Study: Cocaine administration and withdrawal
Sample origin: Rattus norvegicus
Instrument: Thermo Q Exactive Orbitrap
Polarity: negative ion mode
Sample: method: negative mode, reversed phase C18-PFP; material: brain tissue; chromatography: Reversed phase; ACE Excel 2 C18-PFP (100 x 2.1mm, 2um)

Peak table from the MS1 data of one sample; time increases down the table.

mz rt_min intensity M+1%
868.5 5.00 7.1e3 -
893.6 5.00 6.3e3 54
593.4 5.00 5.8e3 -
838.7 5.01 2.1e4 33
831.4 5.01 1.6e4 -
898.9 5.01 1.5e4 -
355.1 5.01 1.2e4 -
943.2 5.01 1.1e4 -
513.3 5.01 8.7e3 -
923.5 5.01 7.3e3 -
575.1 5.01 6.2e3 -
951.1 5.01 5.5e3 -
257.2 5.02 3.3e4 21
292.0 5.02 2.9e4 -
239.2 5.02 1.8e4 -
453.1 5.02 1.6e4 44
539.0 5.02 1.5e4 54
596.9 5.02 1.5e4 -
429.3 5.02 1.4e4 -
752.8 5.02 1.2e4 -
217.2 5.02 1.1e4 -
467.3 5.02 1.0e4 -
915.2 5.02 9.6e3 -
965.4 5.02 7.3e3 -
344.3 5.02 6.9e3 -
557.1 5.02 6.4e3 -
267.2 5.02 3.5e4 -
211.2 5.02 1.8e4 -
313.3 5.02 1.6e4 -
531.0 5.02 7.9e3 -
903.3 5.02 7.5e3 -
981.5 5.02 6.3e3 -
685.1 5.02 5.8e3 -
506.4 5.02 5.8e3 -
552.6 5.02 5.6e3 -
449.3 5.03 2.3e4 -
271.3 5.03 1.5e4 -
905.2 5.03 1.5e4 -
300.1 5.03 8.7e3 -
533.3 5.03 6.9e3 -
484.7 5.03 5.6e3 -
235.1 5.04 2.9e4 -
341.3 5.04 2.8e4 24
227.2 5.04 2.6e4 -
195.0 5.04 2.1e4 -
299.1 5.04 1.6e4 -
356.5 5.04 1.3e4 -
914.2 5.04 1.3e4 -
272.7 5.04 8.8e3 -
845.9 5.04 7.4e3 -
702.3 5.04 7.3e3 -
169.1 5.04 6.3e3 -
151.0 5.04 5.6e3 -
607.4 5.05 2.4e4 39
957.8 5.05 8.7e3 -
637.2 5.05 8.0e3 -
881.7 5.05 5.8e3 -
416.2 5.05 5.7e3 -
335.2 5.05 1.9e4 30
228.6 5.05 1.3e4 -
417.2 5.05 1.0e4 -
638.4 5.05 7.2e3 -
765.0 5.05 6.8e3 -
899.8 5.05 6.6e3 -
673.0 5.05 6.4e3 -
537.4 5.05 6.3e3 -
896.0 5.05 5.9e3 -
353.1 5.06 1.2e4 -
925.2 5.06 1.1e4 -
441.5 5.06 1.1e4 -
937.9 5.06 9.2e3 -
377.3 5.06 8.8e3 -
991.7 5.06 7.4e3 -
950.1 5.06 7.4e3 -
561.2 5.06 6.3e3 -
560.5 5.06 6.3e3 -
871.1 5.06 6.2e3 -
436.8 5.06 6.0e3 -
909.0 5.06 5.9e3 48
194.1 5.07 2.7e4 -
184.1 5.07 2.1e4 -
396.1 5.07 1.9e4 -
206.3 5.07 1.1e4 -
440.4 5.07 8.1e3 -
759.0 5.07 7.0e3 -
503.1 5.07 6.3e3 -
609.3 5.07 5.8e3 -
185.1 5.07 2.9e4 20
291.2 5.07 1.6e4 -
360.8 5.07 1.4e4 -
957.0 5.07 9.1e3 92
547.4 5.07 8.8e3 31
375.2 5.07 8.6e3 -
205.2 5.07 8.6e3 -
955.4 5.07 7.4e3 -
413.1 5.07 6.8e3 -
634.2 5.07 5.6e3 -
361.2 5.08 1.8e4 33
250.7 5.08 1.8e4 -
385.3 5.08 1.6e4 -
525.3 5.08 1.1e4 -
939.4 5.08 1.1e4 -
406.4 5.08 7.5e3 -
969.3 5.08 6.9e3 -
979.5 5.08 6.8e3 -
909.8 5.08 6.6e3 -
621.2 5.08 6.0e3 -
425.5 5.08 5.9e3 -
975.4 5.08 5.8e3 -
591.0 5.08 5.7e3 -
209.2 5.09 2.5e4 15
517.3 5.09 1.7e4 -
479.3 5.09 1.3e4 -
518.2 5.09 1.0e4 -
965.2 5.09 9.2e3 -
524.4 5.09 6.4e3 -
346.3 5.10 1.4e4 -
979.2 5.10 1.3e4 -
273.1 5.10 1.2e4 -
900.5 5.10 1.0e4 -
412.2 5.10 9.3e3 -
480.4 5.10 7.8e3 -
886.6 5.10 6.8e3 -
952.7 5.10 6.2e3 -
265.2 5.10 2.0e4 -
245.2 5.10 1.2e4 -
382.3 5.10 8.9e3 -
811.6 5.10 7.5e3 41
266.3 5.10 6.5e3 -
325.3 5.11 9.5e3 -
936.6 5.11 7.9e3 -
948.1 5.11 7.5e3 -
849.6 5.11 7.3e3 -
929.2 5.11 7.1e3 -
326.5 5.11 6.4e3 -
956.6 5.11 6.3e3 -
421.2 5.11 6.2e3 -
349.3 5.11 5.9e3 -
806.4 5.11 5.8e3 -
301.1 5.12 2.0e4 32
680.4 5.12 1.0e4 -
410.2 5.12 9.2e3 -
611.5 5.12 7.1e3 -
980.3 5.12 7.0e3 -
983.0 5.12 5.9e3 -
715.4 5.12 5.7e3 -
681.3 5.13 3.4e4 37
288.1 5.13 2.1e4 -
329.3 5.13 1.5e4 -
902.2 5.13 1.0e4 -
233.2 5.13 9.7e3 -
487.3 5.13 9.4e3 -
460.5 5.13 8.8e3 -
432.3 5.13 8.5e3 -
310.4 5.13 8.1e3 -
882.7 5.13 6.4e3 -
337.2 5.13 2.9e4 -
229.1 5.13 2.0e4 -
498.4 5.13 1.9e4 34
907.0 5.13 1.0e4 -
913.8 5.13 1.0e4 -
740.6 5.13 9.5e3 -
870.4 5.13 8.5e3 -
676.2 5.13 7.4e3 -
447.6 5.13 7.1e3 -
716.3 5.13 6.2e3 -
290.1 5.14 2.5e4 -
679.3 5.14 2.4e4 -
612.4 5.14 1.0e4 -
632.9 5.14 9.7e3 -
976.5 5.14 8.2e3 -
701.4 5.14 8.2e3 -
855.8 5.14 7.5e3 -
898.5 5.14 5.7e3 -
369.3 5.14 5.7e3 -
235.2 5.15 2.0e4 -
871.4 5.15 1.0e4 -
408.3 5.15 1.0e4 -
892.3 5.15 9.9e3 -
305.2 5.15 9.5e3 -
762.1 5.15 7.5e3 -
563.2 5.15 7.1e3 59
998.2 5.15 6.9e3 -
514.2 5.15 6.8e3 -
348.3 5.15 6.6e3 -
457.4 5.15 3.3e4 46
402.2 5.15 2.6e4 27
475.2 5.15 1.8e4 -
320.2 5.15 1.4e4 -
474.7 5.15 1.4e4 -
827.4 5.15 7.3e3 -
830.3 5.15 6.6e3 -
941.3 5.15 6.5e3 -
236.3 5.15 6.2e3 -
506.5 5.15 6.0e3 -
420.3 5.15 5.7e3 -
784.5 5.15 5.6e3 -
470.6 5.16 2.7e4 -
822.3 5.16 2.0e4 -
496.1 5.16 1.9e4 -
381.3 5.16 1.7e4 -
846.1 5.16 1.4e4 -
167.1 5.16 1.3e4 -
894.7 5.16 1.3e4 -
445.5 5.16 1.2e4 -
340.4 5.16 1.1e4 -
436.1 5.16 1.1e4 -
437.1 5.16 1.1e4 -
978.0 5.16 1.0e4 -
926.3 5.16 1.0e4 -
853.3 5.16 9.0e3 -
883.2 5.16 8.3e3 -
509.2 5.16 8.2e3 -
912.3 5.16 7.9e3 -
986.6 5.16 7.5e3 -
541.0 5.16 6.9e3 -
843.6 5.16 6.6e3 -
950.0 5.16 6.5e3 -
542.2 5.16 5.8e3 -
446.6 5.17 3.3e4 -
512.5 5.17 3.0e4 31
428.9 5.17 2.9e4 35
471.3 5.17 2.5e4 36
997.3 5.17 2.1e4 -
807.7 5.17 1.8e4 -
292.4 5.17 1.5e4 -
203.2 5.17 1.4e4 -
431.1 5.17 1.2e4 -
459.4 5.17 1.2e4 -
469.3 5.17 1.1e4 -
507.4 5.17 1.1e4 -
477.3 5.17 9.9e3 -
699.5 5.17 9.6e3 -
534.5 5.17 9.3e3 -
729.4 5.17 9.3e3 -
175.1 5.17 9.1e3 -
486.3 5.17 8.0e3 -
644.3 5.17 7.8e3 -
881.3 5.17 7.1e3 -
770.6 5.17 6.9e3 -
488.3 5.17 6.5e3 -
777.3 5.17 6.0e3 -
219.3 5.17 5.9e3 -
565.2 5.17 5.9e3 -
909.2 5.17 2.9e4 -
385.2 5.17 1.9e4 -
705.3 5.17 1.5e4 -
850.2 5.17 1.5e4 -
766.9 5.17 1.4e4 51
414.4 5.17 1.1e4 -
481.4 5.17 1.0e4 -
944.2 5.17 1.0e4 -
727.6 5.17 9.3e3 -
432.7 5.17 8.4e3 -
653.5 5.17 7.0e3 -
527.2 5.17 6.9e3 -
618.5 5.17 6.7e3 -
724.2 5.17 6.2e3 -
552.4 5.17 6.1e3 -
716.9 5.17 5.7e3 -
263.3 5.18 2.5e4 -
942.1 5.18 1.5e4 -
965.9 5.18 1.2e4 -
400.8 5.18 9.3e3 -
264.3 5.18 9.2e3 -
386.2 5.18 9.0e3 -
788.0 5.18 7.9e3 -
882.3 5.18 7.2e3 -
748.6 5.18 6.2e3 -
789.4 5.18 5.6e3 -
823.0 5.19 1.7e4 -
899.2 5.19 1.2e4 -
781.4 5.19 1.2e4 -
751.6 5.19 1.1e4 -
938.6 5.19 9.0e3 -
930.4 5.19 8.6e3 -
360.4 5.19 8.5e3 -
671.3 5.19 7.8e3 -
522.2 5.19 6.9e3 -
971.4 5.19 6.9e3 -
497.5 5.19 6.4e3 -
996.3 5.19 6.2e3 -
465.3 5.19 6.1e3 -
992.8 5.19 6.1e3 -
285.3 5.19 2.2e4 -
291.2 5.19 1.9e4 -
890.5 5.19 1.5e4 -
886.2 5.19 1.5e4 -
417.2 5.19 1.4e4 -
979.4 5.19 1.2e4 -
388.3 5.19 9.6e3 -
418.2 5.19 9.1e3 -
559.6 5.19 8.8e3 -
405.3 5.19 8.1e3 -
306.3 5.19 7.6e3 -
750.9 5.19 5.8e3 -
893.9 5.19 5.5e3 -
840.4 5.19 5.5e3 -
387.0 5.20 2.2e4 -
321.3 5.20 9.3e3 -
918.2 5.20 8.3e3 -
990.0 5.20 8.2e3 -
818.5 5.20 5.6e3 -
277.2 5.21 3.2e4 16
900.1 5.21 2.4e4 -
461.3 5.21 2.2e4 -
914.0 5.21 2.2e4 -
810.5 5.21 1.8e4 -
931.2 5.21 1.1e4 -
911.5 5.21 9.4e3 -
960.3 5.21 8.8e3 65
541.5 5.21 8.3e3 -
637.2 5.21 7.9e3 -
351.2 5.21 6.1e3 -
892.1 5.21 2.8e4 -
403.3 5.21 2.7e4 -
416.3 5.21 1.4e4 -
946.0 5.21 1.2e4 -
932.1 5.21 1.1e4 -
243.2 5.21 1.1e4 -
908.3 5.21 1.1e4 -
113.0 5.21 1.0e4 -
870.6 5.21 9.5e3 -
951.9 5.21 9.1e3 -
322.2 5.21 7.3e3 -
303.1 5.22 1.6e4 -
433.4 5.22 1.4e4 -
964.0 5.22 1.2e4 -
372.2 5.22 1.1e4 -
690.2 5.22 1.1e4 -
700.5 5.22 9.2e3 -
488.5 5.22 8.7e3 -
921.2 5.22 5.7e3 -
381.0 5.23 3.0e4 -
358.2 5.23 2.5e4 -
373.1 5.23 2.4e4 -
956.8 5.23 2.0e4 -
939.9 5.23 1.8e4 -
944.6 5.23 1.3e4 -
855.4 5.23 1.2e4 -
997.5 5.23 1.0e4 -
806.5 5.23 1.0e4 -
830.6 5.23 9.4e3 -
583.8 5.23 9.4e3 -
432.7 5.23 8.1e3 -
879.6 5.23 7.8e3 -
702.4 5.23 7.2e3 -
197.2 5.23 6.4e3 -
462.3 5.23 2.9e4 -
998.2 5.23 2.7e4 -
869.7 5.23 2.7e4 -
978.5 5.23 2.6e4 -
821.2 5.23 2.4e4 -
221.1 5.23 2.4e4 -
811.4 5.23 2.4e4 36
158.1 5.23 2.2e4 -
341.1 5.23 2.0e4 -
370.4 5.23 2.0e4 -
604.4 5.23 1.9e4 -
900.6 5.23 1.8e4 -
145.0 5.23 1.6e4 -
970.8 5.23 1.6e4 65
690.9 5.23 1.6e4 -
956.0 5.23 1.6e4 -
897.6 5.23 1.6e4 -
947.6 5.23 1.5e4 -
643.0 5.23 1.5e4 -
87.0 5.23 1.4e4 -
630.4 5.23 1.4e4 -
315.2 5.23 1.4e4 -
826.7 5.23 1.4e4 -
665.3 5.23 1.3e4 -
818.8 5.23 1.3e4 -
583.0 5.23 1.3e4 -
391.3 5.23 1.2e4 -
337.8 5.23 1.2e4 -
479.5 5.23 1.2e4 -
159.1 5.23 1.2e4 -
747.7 5.23 1.0e4 -
492.5 5.23 9.7e3 -
555.5 5.23 9.1e3 -
480.5 5.23 8.8e3 -
141.1 5.23 7.9e3 -
920.5 5.23 7.9e3 -
562.9 5.23 7.9e3 -
368.4 5.23 7.8e3 -
749.4 5.23 7.5e3 -
205.2 5.23 7.5e3 -
487.0 5.23 7.4e3 -
606.3 5.23 6.9e3 -
865.8 5.23 6.6e3 -
712.6 5.23 5.9e3 -
509.2 5.23 5.6e3 -
426.2 5.24 3.8e4 -
440.0 5.24 3.1e4 -
605.0 5.24 3.1e4 -
238.3 5.24 2.8e4 -
913.8 5.24 2.5e4 -
950.4 5.24 2.1e4 -
916.2 5.24 2.1e4 -
